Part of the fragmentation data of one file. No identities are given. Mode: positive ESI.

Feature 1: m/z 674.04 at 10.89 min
[585.41:13], [613.44:45], [614.54:36], [615.55:93], [616.45:6], [617.41:11], [628.73:5], [629.54:18], [654.69:37], [655.51:100], [656.54:34], [657.43:17]

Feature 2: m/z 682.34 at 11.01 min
[597.41:21], [621.50:6], [623.45:8], [663.41:11], [664.37:100], [665.41:8]

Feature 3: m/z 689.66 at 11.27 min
[503.33:61], [601.36:5], [629.55:48], [630.55:31], [631.52:47], [643.55:16], [645.46:18], [670.63:35], [671.56:100], [672.55:32]

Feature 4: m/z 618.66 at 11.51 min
[232.13:10], [254.09:27], [276.12:34], [298.04:17], [311.09:4], [341.23:8], [358.27:13], [363.27:12], [380.22:27], [385.23:17], [451.27:12], [483.20:100], [483.97:33], [499.46:30], [529.50:18], [531.42:39], [557.52:44], [559.49:94], [560.55:26], [561.48:41], [571.45:12], [573.36:13], [575.45:13], [587.41:9], [599.48:98], [600.48:60], [601.44:65]

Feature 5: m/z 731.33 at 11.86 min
[671.68:89], [712.59:100]

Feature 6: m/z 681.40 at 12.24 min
[663.24:100], [663.77:9]

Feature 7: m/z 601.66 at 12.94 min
[415.27:48], [416.32:6], [513.50:6], [541.46:14], [543.53:58], [544.54:10], [555.45:18], [556.45:11], [557.37:10], [582.45:11], [583.30:100], [584.41:28]

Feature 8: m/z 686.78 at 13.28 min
[286.22:18], [301.36:6], [337.27:6], [353.23:12], [361.31:13], [379.36:6], [394.23:12], [475.45:5], [499.45:6], [515.05:14], [527.45:5], [540.27:5], [551.59:14], [557.73:5], [599.55:6], [619.36:7], [627.67:86], [628.48:56], [629.42:46], [636.05:13], [640.50:28], [641.50:24], [645.64:5], [649.73:6], [665.45:5], [667.66:39], [668.43:79], [669.58:100], [671.73:7], [672.50:12]

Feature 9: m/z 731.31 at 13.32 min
[671.68:97], [711.68:100], [712.55:83]

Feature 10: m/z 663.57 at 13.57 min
[551.24:29], [607.30:100], [608.37:10]

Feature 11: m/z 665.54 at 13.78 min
[551.33:5], [552.30:18], [607.32:15], [608.25:100], [609.34:14], [647.38:7]

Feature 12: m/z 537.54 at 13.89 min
[199.14:6], [271.23:20], [281.23:8], [287.18:31], [417.27:15], [425.26:97], [426.33:19], [437.41:8], [444.46:28], [445.41:7], [469.42:30], [476.32:7], [477.34:44], [478.38:15], [479.32:34], [480.36:12], [493.32:7], [505.37:21], [518.76:100], [519.47:42], [520.33:48]

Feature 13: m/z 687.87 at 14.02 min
[627.46:36], [628.63:29], [629.57:92], [668.56:46], [669.51:100], [670.41:21]

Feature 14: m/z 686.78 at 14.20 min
[276.04:13], [301.96:13], [403.22:14], [419.31:12], [429.96:11], [587.27:7], [597.50:13], [599.64:18], [625.47:36], [627.60:99], [628.63:22], [629.64:60], [641.41:13], [643.54:27], [655.46:19], [667.51:100], [668.44:72], [669.47:69]

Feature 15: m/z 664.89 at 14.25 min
[551.23:19], [552.31:13], [607.23:100], [608.19:54], [609.25:5]

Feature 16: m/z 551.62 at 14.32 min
[199.09:6], [287.20:13], [298.35:43], [417.23:12], [425.27:53], [426.33:8], [463.27:5], [465.35:39], [466.36:8], [491.42:9], [492.41:7], [493.40:23], [494.37:5], [495.28:100], [496.34:15], [507.31:13], [532.46:14], [533.42:34], [534.42:12]

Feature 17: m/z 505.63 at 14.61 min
[313.14:4], [331.19:8], [371.38:14], [377.18:7], [389.32:13], [405.45:10], [417.31:24], [429.38:24], [437.22:14], [443.32:10], [444.41:5], [445.40:32], [446.37:23], [447.34:100], [448.33:25], [460.31:14], [461.36:8], [486.41:21], [487.39:77], [488.35:22]

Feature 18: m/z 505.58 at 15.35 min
[331.23:4], [371.32:5], [389.33:14], [405.27:7], [417.35:13], [429.31:19], [443.37:8], [444.32:4], [445.39:34], [446.36:21], [447.36:100], [448.40:20], [459.32:11], [460.37:8], [461.30:9], [486.45:23], [487.39:88], [488.31:21]

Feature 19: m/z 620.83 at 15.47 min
[447.37:12], [451.28:12], [487.50:14], [499.49:19], [531.45:39], [533.45:9], [545.46:22], [559.44:53], [560.50:7], [561.42:67], [563.43:61], [575.46:24], [601.46:57], [602.53:24], [603.40:100]

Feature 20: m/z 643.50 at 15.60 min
[473.45:5], [533.18:5], [555.64:4], [583.46:31], [584.45:4], [585.55:100], [586.50:20], [597.63:16], [598.36:16], [599.50:8], [611.41:24], [625.55:94], [626.41:29]

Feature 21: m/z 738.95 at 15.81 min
[569.42:100], [570.42:23]

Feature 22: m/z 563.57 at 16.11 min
[377.23:7], [389.23:7], [394.27:12], [429.40:7], [447.32:8], [449.32:6], [475.40:6], [487.46:13], [494.50:12], [495.38:18], [502.47:14], [503.37:30], [504.52:23], [505.41:100], [544.47:25], [545.46:58], [546.59:12]

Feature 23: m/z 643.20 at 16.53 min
[581.45:4], [583.51:35], [585.57:100], [597.59:9], [598.68:8], [599.50:21], [611.41:10], [624.45:45], [625.46:79]

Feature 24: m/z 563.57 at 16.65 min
[393.26:25], [394.35:34], [429.37:18], [447.36:5], [475.32:11], [487.54:15], [495.50:12], [501.32:9], [503.41:24], [504.41:29], [505.40:100], [544.50:40], [545.44:95]

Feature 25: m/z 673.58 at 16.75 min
[585.45:4], [613.57:35], [614.55:38], [615.55:58], [616.59:10], [627.64:5], [628.59:9], [629.55:4], [654.66:37], [655.51:100], [656.55:18]

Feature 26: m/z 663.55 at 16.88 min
[527.27:4], [551.24:33], [607.29:100]

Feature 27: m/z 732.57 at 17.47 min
[673.55:11], [713.58:100]

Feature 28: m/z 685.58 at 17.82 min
[220.96:8], [232.06:17], [254.14:22], [275.71:17], [276.23:8], [297.95:8], [309.04:12], [333.14:11], [336.23:7], [358.23:7], [358.96:12], [371.23:7], [380.09:15], [385.19:18], [402.17:13], [402.68:9], [423.95:7], [429.05:8], [430.13:7], [513.33:15], [549.44:78], [550.68:6], [554.59:8], [598.50:15], [616.95:7], [625.26:13], [627.53:48], [631.50:9], [640.45:13], [649.32:8], [653.38:22], [666.10:12], [666.69:26], [667.46:100], [668.45:28], [672.60:8]

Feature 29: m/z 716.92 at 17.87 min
[409.27:5], [503.41:10], [627.59:11], [649.46:30], [653.64:5], [655.60:58], [657.59:100], [658.57:15], [659.57:53], [669.64:5], [670.41:12], [671.54:32], [697.56:78], [698.38:46], [699.61:53]

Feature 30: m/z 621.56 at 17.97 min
[505.54:14], [532.54:11], [545.41:8], [559.45:12], [561.42:17], [562.36:10], [563.43:69], [564.45:15], [576.46:15], [602.56:21], [603.38:100], [604.42:32]

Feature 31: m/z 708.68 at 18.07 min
[587.49:7], [607.32:11], [619.54:11], [649.51:7], [663.40:100], [664.39:17], [677.55:4], [689.53:9], [690.46:5], [691.33:18]

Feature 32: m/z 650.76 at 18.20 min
[343.13:5], [481.38:100], [482.33:10], [561.43:17], [563.41:5], [589.48:19], [591.42:34], [593.33:23], [594.32:5], [603.39:10], [605.59:6], [613.68:6], [619.47:19], [620.47:14], [631.47:26], [632.44:16], [633.44:26]

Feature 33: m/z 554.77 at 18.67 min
[313.15:75], [455.41:9], [465.32:11], [467.36:14], [493.35:30], [495.39:45], [497.33:23], [507.32:23], [509.41:33], [523.36:23], [535.36:75], [536.33:56], [537.35:100]

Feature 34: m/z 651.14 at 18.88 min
[481.34:100], [482.36:19], [591.54:19], [593.45:17], [619.51:16], [631.51:20], [632.50:6], [633.41:21]

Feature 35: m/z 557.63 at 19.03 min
[331.23:9], [371.23:49], [497.36:25], [499.39:30], [511.42:22], [512.45:14], [513.46:27], [538.64:12], [539.34:100], [540.32:17]

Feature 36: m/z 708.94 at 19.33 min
[587.55:9], [607.40:9], [619.59:7], [647.53:8], [649.36:8], [661.51:6], [663.27:100], [664.41:40], [689.50:11], [691.40:20], [692.45:4]

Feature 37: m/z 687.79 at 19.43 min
[355.27:5], [357.31:12], [373.32:14], [376.18:5], [402.95:11], [413.32:12], [432.36:8], [497.50:30], [501.64:5], [503.37:24], [515.51:24], [522.36:5], [541.41:12], [571.45:5], [599.58:30], [600.64:5], [619.23:10], [620.32:13], [621.32:13], [627.50:14], [628.59:42], [629.59:78], [641.86:11], [642.59:14], [643.45:18], [655.23:11], [656.41:15], [668.62:66], [669.54:100], [670.55:69], [671.36:21], [675.09:5], [680.80:29]

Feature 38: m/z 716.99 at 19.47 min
[331.45:5], [389.27:5], [627.59:21], [649.31:22], [655.53:62], [656.50:10], [657.56:100], [658.70:35], [659.56:31], [669.59:12], [671.56:35], [685.41:12], [697.70:65], [698.64:20], [699.48:84]

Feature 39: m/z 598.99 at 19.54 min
[435.26:60], [436.25:100], [437.23:8], [539.41:19], [541.41:11], [555.59:17], [567.27:15], [580.42:39], [581.41:63]

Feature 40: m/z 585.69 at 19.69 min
[525.41:11], [527.44:44], [528.50:12], [539.45:6], [540.45:6], [541.51:33], [566.55:19], [567.40:100], [568.45:39]

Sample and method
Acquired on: LTQ FT
Method: nanoDESI, m/z 500-2000
Run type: blank
Data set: Microbial Sea Water Aerosol Wafer Collection NanoDESI-MS (CAICE)
MassIVE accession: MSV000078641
